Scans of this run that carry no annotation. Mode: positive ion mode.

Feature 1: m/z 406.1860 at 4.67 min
(155.070, 40.4);(246.927, 12.4);(261.839, 12.0);(285.904, 11.1);(294.112, 11.1);(325.121, 10.4);(325.152, 9.6);(325.202, 15.5);(327.210, 100.0);(328.212, 21.5);(365.135, 8.6);(368.239, 96.7);(368.276, 11.2);(368.392, 9.7)

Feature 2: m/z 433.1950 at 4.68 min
(247.034, 18.4);(249.050, 100.0);(250.051, 9.6);(251.049, 16.2);(267.058, 9.6);(308.034, 11.2);(311.168, 18.1);(355.244, 13.6);(390.106, 31.6);(391.112, 7.6);(392.106, 11.7);(393.302, 12.7);(394.289, 11.9);(396.265, 22.9)

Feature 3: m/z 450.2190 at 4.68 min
(149.026, 53.0);(155.073, 100.0);(175.024, 41.6);(237.067, 40.2);(281.109, 44.4);(322.027, 53.6);(355.282, 36.7);(369.127, 65.8);(369.140, 37.7);(390.096, 46.6);(408.161, 44.4);(409.149, 34.3);(411.288, 57.1);(433.217, 36.0)

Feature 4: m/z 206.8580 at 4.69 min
(79.056, 53.5);(84.960, 100.0);(118.976, 58.2);(124.964, 64.9);(125.990, 51.1);(138.961, 53.0);(149.068, 52.3);(152.087, 39.5);(166.981, 55.9);(167.032, 57.0);(168.040, 47.7);(173.087, 40.7);(175.150, 43.0);(190.113, 41.9)

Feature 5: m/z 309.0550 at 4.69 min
(149.024, 66.6);(173.927, 5.7);(193.049, 100.0);(194.054, 7.5);(257.877, 4.0);(265.072, 84.3);(266.064, 8.4);(266.078, 8.0)

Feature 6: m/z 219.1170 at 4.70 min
(96.962, 10.6);(137.987, 11.4);(161.137, 4.2);(203.143, 100.0);(204.147, 13.3)

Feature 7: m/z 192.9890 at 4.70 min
(113.965, 15.0);(121.028, 6.6);(149.023, 100.0);(150.026, 14.6)

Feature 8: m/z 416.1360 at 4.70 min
(149.014, 9.4);(149.028, 18.1);(193.050, 60.9);(265.071, 61.4);(266.072, 9.7);(281.104, 6.9);(309.099, 100.0);(310.097, 13.1);(326.965, 6.3);(328.890, 4.8);(335.938, 5.0);(400.982, 5.9)

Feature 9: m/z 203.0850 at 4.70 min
(80.946, 16.4);(119.084, 14.0);(121.042, 28.0);(121.103, 100.0);(130.088, 11.6);(161.098, 23.6);(161.138, 15.9);(162.003, 21.7);(162.122, 33.9);(162.135, 16.3);(163.040, 35.1);(165.993, 14.5);(178.133, 12.1);(187.112, 14.0)

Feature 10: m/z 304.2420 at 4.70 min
(105.027, 17.8);(115.065, 45.7);(122.082, 48.5);(173.862, 18.8);(182.836, 81.4);(193.182, 20.6);(205.917, 19.1);(217.858, 40.7);(222.963, 22.9);(223.867, 100.0);(223.981, 22.3);(224.872, 32.6);(233.052, 16.9);(247.922, 28.8)

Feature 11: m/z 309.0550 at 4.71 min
(121.031, 8.9);(149.025, 100.0);(184.859, 22.9);(185.111, 18.0);(193.051, 53.9);(223.876, 14.7);(248.119, 13.4);(249.226, 9.9);(263.240, 10.1);(265.071, 83.9);(266.080, 12.8);(266.988, 9.7);(270.291, 9.7);(292.180, 14.5)

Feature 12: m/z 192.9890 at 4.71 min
(72.938, 12.4);(106.987, 4.8);(113.964, 64.3);(121.027, 5.4);(123.117, 4.3);(135.047, 4.8);(135.092, 5.9);(149.024, 100.0);(150.022, 4.2);(151.058, 11.7);(152.967, 4.2)

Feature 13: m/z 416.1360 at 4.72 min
(149.023, 21.5);(193.049, 46.9);(260.839, 11.2);(265.070, 55.8);(266.078, 10.5);(276.948, 10.2);(281.111, 10.7);(297.251, 10.6);(297.271, 32.9);(309.095, 100.0);(334.835, 22.8);(384.951, 24.4);(400.973, 12.5);(403.152, 12.0)

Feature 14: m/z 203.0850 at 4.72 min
(101.972, 10.7);(103.019, 16.6);(119.961, 35.3);(122.970, 10.3);(133.100, 10.7);(143.029, 19.0);(145.052, 20.6);(158.095, 11.1);(163.039, 100.0);(163.986, 10.6);(164.006, 12.7);(182.046, 9.1);(187.100, 9.5);(188.122, 16.6)

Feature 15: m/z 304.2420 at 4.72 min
(122.085, 76.1);(143.859, 36.7);(158.872, 26.9);(173.867, 66.5);(177.986, 100.0);(182.841, 52.2);(183.083, 32.1);(222.859, 32.7);(223.865, 88.3);(256.264, 36.9);(262.141, 35.0);(263.015, 27.5);(286.277, 41.3);(287.280, 30.4)

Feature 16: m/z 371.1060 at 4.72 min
(149.053, 60.5);(155.031, 45.8);(193.043, 41.6);(195.993, 38.0);(199.873, 79.9);(267.006, 72.4);(290.861, 100.0);(297.007, 43.0);(298.091, 39.4);(310.772, 77.4);(328.947, 44.6);(328.963, 84.6);(332.966, 39.4);(356.071, 54.2)

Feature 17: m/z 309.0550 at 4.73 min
(97.070, 25.6);(149.017, 25.3);(149.027, 69.6);(156.892, 21.8);(157.975, 27.2);(186.121, 74.2);(191.106, 21.4);(193.049, 77.1);(225.082, 23.3);(226.011, 28.6);(227.043, 51.3);(229.090, 28.7);(265.070, 100.0);(266.084, 35.7)

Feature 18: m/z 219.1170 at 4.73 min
(94.971, 23.0);(95.971, 25.0);(96.961, 100.0);(128.952, 23.7);(137.985, 72.7);(139.972, 8.6);(140.964, 13.0);(149.055, 10.3);(182.060, 8.2);(193.108, 7.9);(200.061, 10.6);(201.051, 15.4);(202.058, 8.2);(203.144, 42.2)

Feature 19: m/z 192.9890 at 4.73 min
(65.039, 5.4);(72.938, 36.7);(109.064, 7.2);(112.967, 5.6);(113.966, 100.0);(121.032, 15.2);(135.094, 7.0);(137.963, 6.1);(149.023, 91.9);(150.022, 7.7);(150.928, 6.8);(155.031, 6.0);(156.058, 5.4);(179.052, 5.8)

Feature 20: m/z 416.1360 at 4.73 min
(193.049, 42.4);(265.071, 100.0);(266.100, 33.3);(282.100, 24.6);(309.096, 98.5);(326.962, 53.6);(334.837, 48.9);(335.170, 28.1);(335.990, 87.3);(384.951, 24.7);(384.972, 44.9);(399.015, 37.6);(400.985, 32.3);(401.044, 33.7)

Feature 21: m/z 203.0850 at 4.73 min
(95.082, 27.0);(121.969, 44.0);(122.972, 58.0);(136.093, 28.0);(153.056, 31.8);(163.035, 66.0);(163.048, 100.0);(163.213, 34.0);(164.898, 24.4);(164.909, 39.7);(165.991, 26.0);(186.125, 42.0);(187.104, 29.0);(203.086, 68.7)

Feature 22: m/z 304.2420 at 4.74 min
(74.058, 30.6);(122.084, 100.0);(173.875, 16.8);(186.128, 38.4);(202.106, 20.6);(204.952, 14.4);(213.056, 23.6);(217.864, 15.6);(220.854, 14.7);(223.853, 13.5);(223.863, 43.3);(266.092, 33.2);(267.226, 17.5);(275.145, 31.6)

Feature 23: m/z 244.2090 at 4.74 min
(124.081, 18.4);(134.973, 19.7);(147.904, 21.0);(156.069, 22.3);(160.981, 19.0);(173.075, 17.7);(188.099, 21.7);(188.908, 100.0);(191.021, 16.4);(203.936, 17.7);(205.923, 47.3);(205.937, 28.9);(206.918, 22.3);(208.166, 16.4)

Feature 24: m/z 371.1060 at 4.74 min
(193.106, 25.3);(207.892, 61.2);(265.946, 23.0);(267.005, 30.6);(284.120, 20.6);(291.120, 19.6);(311.228, 23.9);(327.200, 32.1);(328.949, 63.8);(328.966, 100.0);(329.962, 31.0);(331.000, 20.1);(346.996, 26.8);(355.074, 46.7)

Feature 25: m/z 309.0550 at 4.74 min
(149.025, 35.9);(185.106, 81.1);(186.121, 43.1);(193.053, 100.0);(230.077, 32.7);(241.878, 46.5);(254.732, 36.2);(265.069, 49.7);(266.070, 31.0);(268.002, 56.0);(268.155, 34.5);(271.110, 32.7);(271.145, 42.5);(296.117, 31.9)

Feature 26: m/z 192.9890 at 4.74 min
(72.939, 6.4);(107.971, 4.8);(109.946, 4.6);(113.964, 100.0);(114.971, 9.1);(119.049, 6.2);(121.062, 5.6);(135.096, 6.7);(149.024, 56.9);(154.000, 5.1);(175.077, 6.5);(176.109, 11.6)

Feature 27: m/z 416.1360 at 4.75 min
(193.053, 13.4);(265.071, 12.0);(293.128, 7.8);(309.091, 12.9);(309.105, 18.6);(310.097, 11.0);(334.835, 18.4);(384.966, 64.9);(385.964, 9.0);(386.965, 9.9);(399.021, 100.0);(400.019, 33.5);(401.007, 18.1);(401.035, 11.0)

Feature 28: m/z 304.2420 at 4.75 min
(121.028, 100.0);(122.079, 4.8);(157.070, 6.2);(173.872, 5.4);(213.054, 85.4);(214.052, 13.2);(217.853, 6.4);(222.957, 4.8);(223.113, 5.6);(223.865, 18.3);(225.039, 7.2);(260.075, 5.6);(262.147, 5.2);(286.131, 6.1)

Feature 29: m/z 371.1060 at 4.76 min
(167.021, 26.8);(174.144, 41.6);(202.110, 21.0);(211.886, 23.1);(227.910, 21.9);(283.118, 26.0);(287.205, 22.3);(294.900, 41.6);(310.945, 36.1);(313.121, 31.3);(328.947, 100.0);(328.967, 61.6);(329.965, 23.7);(356.074, 28.9)

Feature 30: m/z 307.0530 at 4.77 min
(88.024, 58.9);(93.034, 32.1);(97.100, 44.9);(121.027, 34.4);(121.036, 59.8);(149.026, 39.7);(193.052, 100.0);(194.030, 32.1);(205.085, 30.9);(213.061, 51.9);(223.862, 75.8);(251.897, 38.7);(265.078, 60.7);(266.996, 42.6)

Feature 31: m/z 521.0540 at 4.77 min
(88.022, 5.5);(170.028, 5.2);(248.102, 8.9);(268.843, 11.9);(317.970, 7.8);(339.829, 5.2);(349.935, 5.7);(400.979, 5.6);(410.488, 5.7);(433.146, 7.1);(439.298, 7.8);(441.118, 6.9);(464.976, 5.3);(521.048, 100.0)

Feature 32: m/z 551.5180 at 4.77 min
(170.995, 46.2);(217.027, 59.4);(237.040, 36.3);(240.061, 35.5);(338.199, 41.3);(371.022, 40.5);(376.245, 35.5);(395.948, 36.3);(455.775, 79.3);(467.354, 79.5);(472.034, 43.9);(475.163, 42.9);(514.089, 39.6);(551.520, 100.0)

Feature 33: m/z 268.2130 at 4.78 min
(87.985, 28.9);(100.079, 100.0);(141.014, 39.2);(143.025, 27.8);(145.005, 24.7);(157.049, 30.9);(190.011, 42.3);(210.108, 24.4);(223.152, 42.3);(226.870, 28.9);(228.120, 28.9);(228.236, 32.0);(250.181, 74.7);(251.180, 66.3)

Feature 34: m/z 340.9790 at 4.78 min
(144.998, 19.4);(145.011, 18.6);(172.854, 22.2);(177.121, 26.4);(180.880, 23.6);(215.849, 33.2);(240.232, 57.4);(256.110, 23.3);(258.885, 22.9);(268.971, 21.7);(279.242, 18.6);(280.149, 41.1);(298.159, 100.0);(310.948, 23.6)

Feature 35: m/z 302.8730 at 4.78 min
(74.061, 4.1);(88.022, 100.0);(122.082, 25.7);(183.931, 27.5);(185.930, 17.6);(223.865, 5.8);(256.261, 6.5);(266.996, 4.7)

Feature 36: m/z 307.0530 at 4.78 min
(88.021, 67.1);(89.027, 34.7);(90.019, 32.4);(121.028, 25.5);(123.087, 33.9);(185.930, 33.2);(188.104, 45.2);(196.964, 45.7);(223.095, 32.4);(223.859, 100.0);(231.064, 29.5);(247.946, 31.4);(266.991, 28.9);(267.007, 45.6)

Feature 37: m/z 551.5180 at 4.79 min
(89.062, 100.0);(282.118, 42.7);(368.291, 30.5);(401.214, 48.1);(454.967, 36.6);(457.217, 38.9);(469.250, 40.4);(473.177, 32.8);(506.548, 38.9);(508.397, 78.7);(510.350, 32.8);(515.921, 42.0);(521.952, 31.3);(524.441, 75.5)

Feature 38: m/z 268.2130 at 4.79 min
(88.077, 40.5);(140.991, 37.8);(151.889, 46.0);(157.106, 29.7);(171.998, 29.7);(213.064, 31.5);(226.058, 38.7);(227.051, 45.0);(228.229, 100.0);(229.059, 37.8);(229.076, 45.0);(231.125, 36.0);(247.200, 36.0);(252.163, 52.2)

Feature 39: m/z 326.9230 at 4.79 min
(172.860, 44.5);(201.878, 47.2);(202.885, 35.9);(229.099, 29.3);(246.862, 83.6);(247.900, 27.2);(268.148, 24.6);(268.977, 100.0);(270.974, 22.2);(285.022, 31.7);(285.131, 28.1);(285.299, 96.2);(309.195, 25.8);(325.322, 21.9)

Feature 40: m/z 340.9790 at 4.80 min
(172.863, 13.6);(180.058, 8.2);(187.980, 6.9);(202.876, 5.5);(213.866, 6.1);(240.234, 100.0);(241.233, 28.1);(280.151, 12.0);(282.116, 5.3);(288.161, 6.2);(296.170, 6.0);(298.157, 54.2);(300.124, 5.9);(331.292, 5.2)

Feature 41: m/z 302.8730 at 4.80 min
(88.021, 100.0);(89.027, 7.5);(105.972, 8.4);(122.079, 14.5);(147.085, 7.3);(151.032, 5.5);(183.912, 7.2);(183.930, 18.6);(185.928, 27.1);(221.968, 5.2);(223.131, 6.2);(223.863, 17.5);(223.875, 6.7);(226.971, 5.9)

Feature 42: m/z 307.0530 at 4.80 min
(102.096, 28.6);(121.030, 20.9);(193.043, 26.7);(196.966, 19.5);(207.899, 47.2);(219.017, 19.1);(223.860, 100.0);(224.875, 47.2);(226.939, 19.1);(228.966, 17.6);(248.128, 34.8);(266.070, 42.6);(269.099, 18.6);(274.990, 31.0)

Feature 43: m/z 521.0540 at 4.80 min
(131.074, 35.7);(184.072, 100.0);(281.032, 35.0);(325.150, 39.9);(334.030, 37.1);(368.846, 62.2);(371.213, 45.5);(394.115, 38.5);(409.275, 30.1);(412.088, 36.4);(412.865, 37.1);(412.985, 49.0);(422.901, 100.0);(480.364, 79.7)

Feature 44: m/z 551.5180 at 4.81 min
(177.105, 36.6);(396.963, 100.0);(397.060, 34.5);(440.155, 45.8);(462.945, 35.2);(508.397, 60.6);(509.205, 33.1);(520.916, 49.3);(521.141, 33.1);(526.403, 41.6);(534.356, 40.2);(534.970, 42.4);(534.993, 71.0);(535.384, 67.6)

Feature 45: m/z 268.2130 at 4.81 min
(88.077, 34.5);(100.079, 38.1);(116.110, 62.3);(121.069, 26.4);(169.952, 46.2);(184.863, 24.9);(187.010, 43.4);(187.020, 32.1);(212.064, 37.4);(229.159, 68.9);(249.969, 28.6);(250.181, 38.8);(250.190, 100.0);(251.194, 47.7)

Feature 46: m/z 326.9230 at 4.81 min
(124.068, 28.7);(171.865, 22.4);(172.858, 100.0);(195.958, 36.3);(202.872, 59.5);(202.894, 24.6);(216.031, 39.2);(245.871, 21.9);(246.863, 85.1);(247.876, 33.9);(268.972, 34.7);(268.998, 31.1);(284.297, 69.6);(285.300, 69.6)

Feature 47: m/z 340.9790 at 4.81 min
(172.865, 14.5);(219.054, 8.9);(252.115, 8.3);(259.882, 14.3);(262.964, 9.6);(280.142, 14.0);(280.158, 12.8);(281.089, 10.1);(282.107, 17.5);(283.122, 10.6);(298.159, 100.0);(299.113, 10.1);(314.194, 9.3);(324.162, 19.5)

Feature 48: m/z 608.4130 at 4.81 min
(89.058, 22.0);(133.081, 22.7);(163.024, 30.6);(227.183, 20.6);(242.283, 100.0);(253.124, 19.9);(266.989, 24.1);(281.108, 20.3);(282.209, 19.2);(289.118, 18.1);(355.059, 31.0);(355.075, 76.8);(528.970, 19.2);(568.386, 22.1)

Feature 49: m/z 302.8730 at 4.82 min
(88.022, 100.0);(89.024, 14.8);(122.084, 29.2);(135.078, 12.2);(145.054, 28.3);(149.972, 15.7);(172.860, 11.9);(183.931, 23.0);(185.929, 15.4);(187.919, 12.5);(217.861, 28.0);(223.867, 57.8);(246.094, 19.6);(288.129, 12.9)

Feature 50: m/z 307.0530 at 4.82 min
(139.037, 68.5);(149.026, 72.2);(182.833, 38.9);(193.048, 53.7);(210.900, 60.2);(220.878, 36.1);(223.862, 54.8);(223.875, 41.5);(234.000, 41.7);(248.964, 43.7);(252.151, 100.0);(266.041, 36.1);(274.194, 55.6);(283.127, 42.6)

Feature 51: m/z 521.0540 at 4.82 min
(155.078, 22.9);(245.103, 100.0);(283.090, 16.4);(350.096, 27.5);(373.452, 15.8);(394.250, 16.1);(397.401, 15.8);(418.937, 16.9);(434.256, 42.9);(439.318, 17.7);(475.182, 19.8);(478.351, 19.1);(478.904, 20.8);(480.158, 15.8)

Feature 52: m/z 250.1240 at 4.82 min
(109.094, 45.3);(150.128, 45.3);(162.119, 40.9);(166.119, 35.8);(175.154, 51.6);(182.868, 37.9);(192.979, 85.3);(205.021, 40.0);(208.035, 45.3);(209.009, 38.3);(210.183, 100.0);(211.190, 32.6);(219.068, 31.6);(234.143, 42.1)

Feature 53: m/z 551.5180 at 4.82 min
(81.068, 25.3);(196.980, 20.0);(379.895, 30.0);(404.750, 31.0);(443.045, 43.2);(448.000, 38.9);(455.083, 20.0);(469.170, 22.6);(489.097, 19.0);(506.961, 23.2);(508.398, 100.0);(509.395, 42.6);(518.952, 27.4);(523.179, 18.4)

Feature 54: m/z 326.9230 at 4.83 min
(170.866, 21.7);(172.862, 22.0);(181.866, 100.0);(190.854, 24.1);(195.932, 24.4);(202.875, 27.1);(217.853, 24.7);(217.873, 35.3);(245.885, 28.5);(246.864, 65.3);(268.973, 38.3);(285.131, 20.9);(285.302, 34.6);(318.832, 24.7)

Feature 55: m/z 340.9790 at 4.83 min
(153.065, 8.6);(169.028, 13.3);(169.972, 13.1);(172.862, 16.7);(214.869, 13.3);(258.888, 8.6);(262.859, 13.6);(268.153, 10.0);(280.148, 35.9);(282.113, 18.9);(298.160, 100.0);(298.176, 19.6);(312.904, 9.5);(316.164, 10.8)

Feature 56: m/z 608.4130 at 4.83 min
(73.026, 15.9);(111.042, 17.6);(155.070, 92.9);(217.110, 27.3);(242.282, 21.0);(289.125, 100.0);(355.071, 69.8);(372.156, 33.9);(400.970, 23.7);(457.116, 26.4);(470.024, 39.1);(551.134, 17.7);(551.306, 18.1);(570.474, 29.2)

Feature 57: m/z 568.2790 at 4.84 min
(73.030, 20.0);(111.045, 11.2);(155.072, 58.9);(156.064, 6.6);(173.082, 10.9);(201.104, 7.2);(217.110, 10.0);(245.102, 83.3);(246.107, 6.7);(289.129, 100.0);(320.007, 9.3);(466.119, 7.3);(505.226, 15.6);(534.974, 6.6)

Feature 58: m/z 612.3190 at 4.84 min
(73.029, 10.8);(111.047, 39.4);(112.052, 7.2);(146.093, 5.7);(155.072, 76.5);(217.106, 21.0);(221.075, 8.4);(283.028, 11.3);(289.128, 100.0);(290.128, 11.0);(291.126, 6.7);(433.208, 9.1);(498.846, 7.8);(505.219, 22.0)

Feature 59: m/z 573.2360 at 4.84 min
(135.115, 22.2);(255.148, 21.5);(346.897, 31.0);(355.050, 20.1);(383.245, 28.0);(423.780, 19.1);(447.024, 18.1);(476.904, 27.3);(478.800, 28.6);(490.830, 19.4);(496.155, 24.5);(514.496, 24.5);(527.206, 100.0);(530.964, 19.1)

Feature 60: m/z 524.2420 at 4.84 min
(73.028, 8.0);(95.082, 5.1);(95.091, 4.7);(155.072, 32.8);(181.949, 8.5);(200.094, 7.2);(245.105, 100.0);(246.103, 19.4);(289.128, 50.3);(367.092, 6.5);(369.879, 8.3);(431.000, 7.3);(444.156, 4.8);(461.207, 9.1)

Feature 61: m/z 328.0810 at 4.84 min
(128.875, 25.5);(172.864, 100.0);(195.932, 37.6);(198.009, 26.2);(202.875, 63.9);(203.053, 24.8);(215.020, 40.3);(217.881, 32.9);(229.090, 65.1);(244.888, 32.9);(246.861, 79.1);(294.248, 38.3);(312.274, 40.9);(328.076, 79.9)

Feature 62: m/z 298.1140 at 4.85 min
(159.857, 20.8);(173.866, 72.2);(207.979, 13.0);(211.077, 27.6);(215.082, 15.1);(216.010, 11.6);(217.857, 18.6);(224.163, 11.4);(242.110, 13.5);(256.260, 100.0);(257.091, 12.8);(257.269, 52.7);(260.144, 12.7);(281.048, 16.7)

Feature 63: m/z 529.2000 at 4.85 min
(119.029, 33.3);(166.998, 25.7);(202.974, 18.4);(265.221, 20.1);(266.959, 21.5);(285.082, 45.6);(327.809, 41.7);(339.831, 17.4);(381.936, 18.4);(401.080, 18.1);(404.785, 18.1);(472.898, 18.8);(483.183, 100.0);(484.191, 33.3)

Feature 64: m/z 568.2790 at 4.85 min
(111.043, 16.5);(155.067, 52.5);(155.077, 31.4);(199.090, 14.6);(217.109, 24.3);(245.105, 100.0);(247.105, 10.4);(261.132, 9.5);(289.127, 36.3);(441.344, 11.7);(461.195, 12.6);(489.964, 13.2);(534.947, 11.7);(552.034, 12.7)

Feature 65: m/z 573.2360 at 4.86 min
(87.044, 30.9);(129.052, 27.8);(262.924, 59.3);(283.264, 43.2);(285.090, 37.6);(375.186, 33.3);(389.932, 30.3);(401.739, 30.3);(445.815, 34.6);(467.873, 42.0);(521.930, 34.6);(527.204, 27.9);(528.205, 38.3);(533.170, 100.0)

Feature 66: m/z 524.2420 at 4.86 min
(73.030, 20.6);(89.063, 18.0);(155.072, 58.1);(202.982, 21.6);(245.103, 100.0);(267.166, 42.2);(279.157, 33.3);(289.132, 42.9);(365.827, 16.7);(445.146, 18.8);(467.161, 20.9);(484.789, 20.6);(488.843, 17.4);(506.225, 27.0)

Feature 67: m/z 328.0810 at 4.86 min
(99.047, 38.7);(172.860, 99.2);(183.947, 48.8);(186.864, 41.2);(190.872, 40.6);(195.933, 100.0);(201.886, 53.7);(202.869, 78.0);(227.857, 73.6);(246.861, 65.5);(248.864, 62.4);(268.981, 58.0);(269.092, 34.3);(289.034, 37.9)

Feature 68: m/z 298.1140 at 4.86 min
(143.854, 11.2);(144.867, 15.7);(173.868, 25.6);(190.948, 9.1);(216.898, 9.1);(217.860, 19.2);(218.867, 11.2);(218.942, 9.4);(219.159, 10.7);(239.003, 12.5);(256.262, 100.0);(257.263, 26.2);(259.044, 8.7);(281.056, 10.3)

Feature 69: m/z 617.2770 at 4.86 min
(253.832, 50.0);(381.342, 56.8);(400.964, 49.0);(402.066, 47.0);(416.220, 56.8);(430.159, 57.8);(461.994, 44.1);(513.028, 43.2);(557.099, 100.0);(557.321, 91.2);(571.255, 58.8);(575.182, 51.0);(592.225, 60.8);(614.001, 56.8)

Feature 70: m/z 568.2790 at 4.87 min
(111.044, 19.0);(117.014, 22.6);(155.070, 34.7);(177.131, 23.0);(245.102, 62.9);(289.129, 100.0);(439.875, 18.1);(460.941, 21.8);(484.743, 16.9);(485.129, 22.2);(534.975, 21.9);(535.976, 17.3);(536.957, 17.7);(552.203, 17.7)

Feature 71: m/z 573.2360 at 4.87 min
(124.075, 44.5);(138.081, 57.4);(311.796, 58.4);(344.278, 41.6);(368.273, 48.5);(394.898, 50.5);(397.291, 51.5);(430.851, 64.4);(447.775, 40.6);(456.728, 71.3);(473.082, 39.6);(492.307, 45.5);(509.314, 41.6);(528.229, 100.0)

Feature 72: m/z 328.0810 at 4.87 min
(114.951, 29.1);(157.896, 26.8);(172.864, 53.2);(187.877, 26.0);(195.927, 48.4);(202.871, 57.2);(246.865, 93.9);(258.926, 24.8);(268.976, 100.0);(269.000, 33.2);(286.105, 27.3);(297.292, 31.5);(310.758, 26.0);(328.077, 56.6)

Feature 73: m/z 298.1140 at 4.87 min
(99.047, 8.4);(129.878, 8.4);(173.873, 47.7);(186.916, 8.3);(201.055, 9.0);(204.115, 11.1);(214.991, 17.1);(216.897, 9.7);(217.855, 13.5);(256.265, 100.0);(257.262, 14.3);(279.142, 14.1);(281.050, 31.0);(282.054, 15.5)

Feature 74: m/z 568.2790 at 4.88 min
(73.030, 14.5);(111.046, 13.6);(155.077, 30.6);(200.016, 13.3);(219.069, 29.6);(245.102, 40.1);(262.155, 14.8);(289.128, 100.0);(399.866, 14.8);(439.393, 18.4);(443.830, 13.9);(525.302, 20.7);(534.964, 43.2);(536.969, 17.8)

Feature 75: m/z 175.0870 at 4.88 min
(94.968, 8.8);(96.960, 100.0);(100.961, 7.3);(118.058, 4.3);(119.087, 4.0);(128.952, 22.3);(135.993, 4.0);(137.986, 73.1);(159.100, 4.9)

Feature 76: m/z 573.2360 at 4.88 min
(87.048, 52.8);(109.108, 50.0);(250.177, 36.8);(274.933, 33.0);(305.907, 100.0);(312.290, 48.1);(381.257, 37.7);(421.239, 34.0);(466.321, 94.3);(469.789, 34.9);(476.463, 40.6);(487.859, 75.5);(491.171, 39.6);(548.229, 52.8)

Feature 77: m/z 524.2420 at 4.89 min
(170.000, 100.0);(226.078, 39.7);(245.100, 43.6);(281.827, 34.4);(289.127, 57.7);(337.982, 40.4);(412.948, 37.9);(419.007, 33.7);(419.832, 51.9);(432.083, 37.8);(441.177, 58.3);(442.980, 53.8);(445.981, 38.5);(483.271, 73.6)

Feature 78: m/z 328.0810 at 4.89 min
(172.859, 65.1);(181.997, 25.7);(187.842, 38.8);(195.926, 26.2);(202.873, 26.2);(245.045, 31.6);(246.865, 100.0);(248.861, 40.8);(249.063, 35.0);(249.076, 46.6);(264.036, 62.2);(268.976, 80.7);(270.976, 32.9);(328.083, 35.5)

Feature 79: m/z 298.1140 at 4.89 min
(172.018, 27.5);(173.867, 87.2);(188.905, 34.1);(214.916, 40.2);(216.901, 25.8);(217.861, 30.8);(238.074, 32.0);(241.941, 25.4);(256.258, 65.2);(256.272, 100.0);(257.261, 31.4);(257.271, 32.7);(258.888, 37.4);(273.157, 52.4)

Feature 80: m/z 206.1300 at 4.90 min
(95.088, 53.7);(107.086, 34.3);(109.992, 31.3);(117.966, 43.3);(119.087, 38.8);(126.946, 52.2);(147.120, 32.8);(150.020, 31.3);(165.980, 41.8);(166.958, 43.6);(167.060, 100.0);(169.040, 54.7);(177.126, 31.3);(177.146, 31.3)

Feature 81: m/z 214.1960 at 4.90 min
(72.939, 8.0);(90.904, 12.2);(92.901, 10.7);(112.982, 9.2);(116.975, 7.0);(120.024, 7.2);(131.931, 100.0);(133.928, 35.8);(134.027, 9.5);(134.970, 7.2);(135.926, 9.5);(173.035, 8.1);(175.014, 16.2);(198.098, 12.9)

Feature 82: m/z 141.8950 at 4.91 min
(60.987, 14.4);(79.045, 5.0);(102.013, 51.7);(103.956, 100.0)

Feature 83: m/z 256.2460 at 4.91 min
(74.060, 37.4);(132.905, 35.8);(132.997, 82.9);(133.007, 100.0);(142.153, 44.3);(156.919, 38.8);(166.088, 38.8);(173.119, 37.4);(175.094, 41.6);(195.983, 40.2);(196.974, 47.1);(198.892, 37.2);(202.113, 40.2);(214.255, 44.1)

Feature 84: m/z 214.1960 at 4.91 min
(90.904, 35.7);(92.904, 25.3);(94.965, 20.7);(119.083, 39.3);(121.034, 11.5);(131.931, 100.0);(133.928, 46.0);(135.930, 28.2);(146.062, 18.5);(155.072, 26.5);(173.079, 14.1);(195.060, 12.8);(198.043, 24.7);(199.076, 22.1)

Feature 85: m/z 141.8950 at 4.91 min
(60.984, 17.9);(60.989, 8.1);(82.940, 4.7);(102.012, 54.4);(103.957, 100.0);(120.024, 4.5)

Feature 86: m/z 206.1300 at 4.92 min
(84.960, 100.0);(94.968, 23.7);(109.073, 14.7);(113.086, 15.3);(118.967, 14.7);(124.974, 14.7);(126.957, 20.7);(134.972, 49.4);(164.989, 15.8);(164.998, 69.7);(166.961, 19.3);(168.984, 70.0);(175.996, 24.0);(191.115, 23.3)

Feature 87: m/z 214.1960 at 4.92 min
(90.901, 26.7);(92.905, 27.1);(113.973, 49.8);(131.929, 100.0);(133.104, 15.6);(133.931, 79.2);(135.935, 12.5);(155.029, 11.4);(155.077, 27.8);(159.092, 13.7);(172.116, 15.7);(174.092, 12.5);(175.018, 20.8);(182.911, 12.2)

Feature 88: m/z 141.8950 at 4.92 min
(60.988, 19.4);(62.930, 10.4);(102.013, 45.6);(103.956, 100.0);(120.017, 4.4);(120.025, 5.0)

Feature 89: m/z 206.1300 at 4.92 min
(84.962, 100.0);(122.976, 24.5);(126.960, 50.1);(127.129, 41.3);(135.093, 29.7);(148.088, 21.9);(154.090, 32.3);(164.987, 40.0);(165.120, 27.1);(166.954, 40.0);(167.068, 42.6);(168.017, 54.8);(172.115, 23.9);(191.065, 51.6)

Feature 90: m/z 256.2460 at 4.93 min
(118.925, 23.8);(133.003, 100.0);(140.950, 21.7);(175.005, 51.5);(176.956, 27.1);(192.973, 46.6);(200.898, 21.7);(208.082, 31.0);(213.985, 32.6);(218.129, 27.6);(218.138, 29.5);(219.055, 73.1);(240.977, 24.8);(241.106, 31.8)

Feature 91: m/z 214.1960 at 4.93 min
(90.903, 60.8);(92.898, 7.1);(130.010, 19.5);(131.930, 100.0);(131.957, 6.7);(133.928, 41.4);(134.072, 6.9);(149.836, 6.2);(155.076, 10.1);(156.091, 5.7);(164.899, 5.7);(172.172, 6.9);(173.079, 11.7);(175.016, 8.0)

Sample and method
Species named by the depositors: Lecanicillium psalliotae
Mass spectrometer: Xevo TQ MS
Study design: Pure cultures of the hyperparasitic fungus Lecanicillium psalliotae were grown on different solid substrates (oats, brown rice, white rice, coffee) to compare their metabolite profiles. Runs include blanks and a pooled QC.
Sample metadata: strain: H35
Data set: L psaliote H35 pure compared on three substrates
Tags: Hyperparasite fungi
